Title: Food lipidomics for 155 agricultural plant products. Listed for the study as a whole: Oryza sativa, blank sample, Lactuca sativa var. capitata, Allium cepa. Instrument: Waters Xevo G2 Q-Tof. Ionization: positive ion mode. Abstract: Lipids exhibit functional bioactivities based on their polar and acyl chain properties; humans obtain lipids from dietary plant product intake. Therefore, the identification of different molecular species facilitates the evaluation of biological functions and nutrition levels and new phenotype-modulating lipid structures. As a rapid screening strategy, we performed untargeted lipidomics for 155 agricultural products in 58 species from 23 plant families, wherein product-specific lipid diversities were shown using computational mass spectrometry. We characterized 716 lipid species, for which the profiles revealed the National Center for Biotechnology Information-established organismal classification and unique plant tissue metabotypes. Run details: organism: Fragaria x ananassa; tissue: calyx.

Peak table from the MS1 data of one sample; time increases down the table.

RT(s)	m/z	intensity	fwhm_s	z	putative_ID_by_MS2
288	313.273	5.6e3	6	-
288	573.487	5.0e3	8	1
288	335.257	4.5e3	6	-
288	771.580	3.4e3	6	-
288	780.560	2.4e3	12	-
288	654.595	2.0e3	7	-
289	816.654	1.4e4	8	1
291	438.465	4.2e4	7	1
291	634.538	2.0e4	7	1
291	812.614	8.4e3	13	1
291	617.510	2.3e3	8	-
293	473.397	9.0e4	6	-	C31H53O3+
293	475.404	5.8e3	6	-
295	584.487	2.9e3	5	-
295	798.624	2.3e3	9	-
295	503.408	6.5e3	5	1
295	429.371	5.0e3	11	-
295	430.379	4.7e3	8	1
295	451.355	2.4e3	5	-
296	430.376	4.3e3	9	1
296	891.520	2.1e3	6	1
296	904.560	2.0e3	10	-
297	506.455	2.2e3	4	-
298	798.638	3.1e3	9	1
298	887.568	2.2e3	2	1
298	451.413	3.7e3	19	-
298	842.672	2.4e3	3	-
298	658.561	2.1e3	8	1
299	788.613	1.1e4	11	1	PC 36:1, C44H86NO8P [M+H]+
299	772.616	6.3e3	7	1
300	700.570	8.5e3	12	1
300	463.487	3.4e3	7	-
300	464.485	2.6e3	6	-
301	445.474	3.4e3	6	1
301	622.540	3.6e3	5	-
301	758.569	2.8e3	6	-
302	623.537	6.6e3	5	1
303	830.670	1.8e4	5	1
304	610.538	5.5e4	6	1	C37H72NO5+
304	663.452	3.2e4	6	1	Tris(2,4-di-tert-butylphenyl)phosphate, C42H63O4P [M+H]+
304	505.424	2.2e4	5	1
304	903.562	9.3e3	6	1
304	721.503	6.9e3	5	1
304	680.478	6.4e3	6	1
304	313.273	5.9e3	6	1
304	575.502	5.9e3	9	-
304	337.273	4.1e3	6	-
304	652.583	3.2e3	6	-
304	615.493	3.1e3	6	1
304	773.585	2.9e3	6	-
304	909.534	2.4e3	7	1
307	487.413	4.0e3	4	1
308	452.482	4.9e3	7	1
309	565.565	6.5e3	4	1
309	570.436	3.3e3	4	-
309	772.618	3.0e3	4	-
309	666.594	2.2e3	5	-
310	885.551	1.0e5	4	1
310	814.630	3.8e3	8	1
311	654.602	6.8e3	4	1
311	447.419	2.5e3	4	-
313	951.591	3.3e3	4	1
315	893.541	6.1e5	7	1
316	892.534	4.1e4	7	-
316	844.686	3.3e4	8	1	C48H93NO10 [M+H]+
316	636.555	1.4e4	6	1	C39H74NO5+
316	907.521	3.8e3	8	1
318	784.582	2.1e3	12	1
320	1214.828	2.0e3	6	-
322	466.496	5.0e4	7	1
322	852.670	7.5e3	5	-
322	650.611	2.2e3	5	-
324	501.428	4.4e4	7	1
324	518.455	3.0e3	5	-
325	728.602	1.5e4	13	1
327	784.658	9.6e3	7	1
327	668.615	8.7e3	6	1
327	461.432	7.8e3	6	1
327	826.684	6.0e3	9	-
327	873.524	2.0e3	9	-
328	749.620	2.2e4	7	1
328	552.431	1.9e4	15	1
328	451.449	9.2e3	5	1
328	535.426	6.7e3	12	1
328	875.535	3.3e3	7	1
328	766.645	3.3e3	5	-
329	1024.747	3.4e3	6	1
329	711.578	2.6e3	12	1
329	770.642	2.2e3	6	-
329	769.625	2.1e3	12	-
331	561.484	4.9e3	8	1
331	563.498	3.1e3	5	-
331	812.609	2.0e3	7	1
331	858.700	9.1e3	6	1
332	496.472	3.0e3	19	1
334	893.542	4.9e4	5	1
334	533.454	1.5e4	6	1
334	638.570	1.3e4	5	1	C39H76NO5+
334	892.532	9.6e3	7	-
335	651.573	4.6e3	7	-
337	637.612	2.3e3	6	-
338	479.444	9.5e3	21	1
338	664.619	5.0e3	6	1
338	480.510	2.7e3	8	1
339	515.445	4.3e3	6	1
339	859.647	2.8e3	9	1
340	854.684	1.5e5	6	1	*OCC1OC(OC2CCC3(C)C(=CCC4C3CCC3(C)C(C(C)CCC(CC)C(C)C)CCC43)C2)C(O)C(O)C1O with * = one 18:3 acyl chain, C53H88O7 [M+NH4]+
340	397.382	6.0e3	6	1
340	859.632	2.2e3	9	1
341	682.632	3.3e4	5	1	C42H83NO5 [M+H]+
341	652.622	1.1e4	5	1
341	381.408	6.9e3	7	1
341	915.561	3.5e3	7	1
341	380.423	2.6e3	7	-
341	840.690	2.2e3	5	1
344	1044.771	4.7e3	5	1
345	1071.791	2.2e3	5	-
345	872.718	5.5e3	5	1
345	1026.758	2.2e3	4	1
345	1070.787	2.0e3	3	-
347	887.566	8.9e3	6	1
347	475.451	2.4e3	4	1
348	869.556	4.6e3	5	1
348	814.630	2.1e3	7	-
349	1057.733	5.1e3	8	1
350	959.632	2.6e3	12	-
350	509.490	2.2e3	8	-
351	1052.775	1.9e5	7	1
351	1094.812	4.9e3	5	-
351	1093.805	4.5e3	4	-
351	517.457	2.4e3	9	-
352	463.450	7.5e3	6	1
352	959.621	3.3e3	7	-
353	517.293	1.2e4	7	1
353	758.221	3.0e3	7	-
355	529.460	3.3e4	7	1
355	756.632	1.7e4	12	1
355	797.659	2.4e3	14	-
355	854.701	2.2e3	15	-
357	856.701	1.2e5	8	1	*OCC1OC(OC2CCC3(C)C(=CCC4C3CCC3(C)C(C(C)CCC(CC)C(C)C)CCC43)C2)C(O)C(O)C1O with * = one 18:2 acyl chain, C53H90O7 [M+NH4]+
357	798.640	1.5e4	8	1
357	666.637	1.5e4	7	1
357	553.518	1.3e4	6	-
357	1046.784	9.6e3	6	1
357	397.380	6.2e3	10	1
357	696.647	5.9e3	12	-
357	739.601	2.9e3	16	-
357	425.290	2.0e3	9	-
361	479.481	3.2e4	8	1
361	782.643	1.7e4	13	1
361	496.508	9.5e3	6	-
361	489.465	4.0e3	8	-
361	823.670	2.6e3	12	-
363	747.605	2.8e4	9	1
363	765.624	5.5e3	11	-
363	828.647	5.2e3	14	1
365	562.490	4.2e3	6	-
365	871.790	2.3e3	8	-
365	873.431	2.2e3	8	-
366	871.569	1.4e6	9	1
366	872.660	1.4e4	6	-
366	871.915	1.0e4	9	1
367	1054.786	1.2e4	8	1
367	870.565	3.3e3	8	-
369	679.599	2.9e3	6	-
370	832.696	4.9e4	8	1	Sitoindoside I, C51H90O7 [M+NH4]+
370	397.382	7.0e3	8	-
370	680.660	2.8e3	6	-
370	681.648	2.1e3	6	-
372	782.640	1.9e4	8	1
372	569.432	5.2e3	9	1
372	568.425	3.4e3	8	-
372	507.477	3.2e3	13	1
372	828.687	2.2e3	8	1
374	1048.795	5.5e3	6	-
374	857.531	4.1e3	6	1
375	768.659	2.5e4	6	1
377	409.440	1.4e4	7	1
377	858.711	1.2e4	7	1
377	1460.949	4.5e3	9	1
377	408.455	4.2e3	7	-
378	621.578	2.3e3	7	-
380	1030.788	1.8e4	9	1
380	784.661	9.0e3	13	-
383	632.594	6.0e3	5	1
383	554.548	4.8e3	7	1
383	1074.816	3.2e3	5	1
383	537.521	4.9e3	9	1
384	785.667	4.9e3	13	1
384	832.245	2.0e3	5	-
385	554.441	4.6e3	17	-
385	1056.804	2.3e3	9	1
386	491.480	9.4e3	6	1
387	553.436	1.2e4	17	-
387	557.491	8.5e3	6	1
387	552.430	5.4e3	13	-
388	709.702	4.0e3	7	1
389	581.548	1.9e4	5	1	C37H73O4+
389	598.574	1.5e4	5	1	C37H76NO4+
389	553.554	4.9e3	7	-
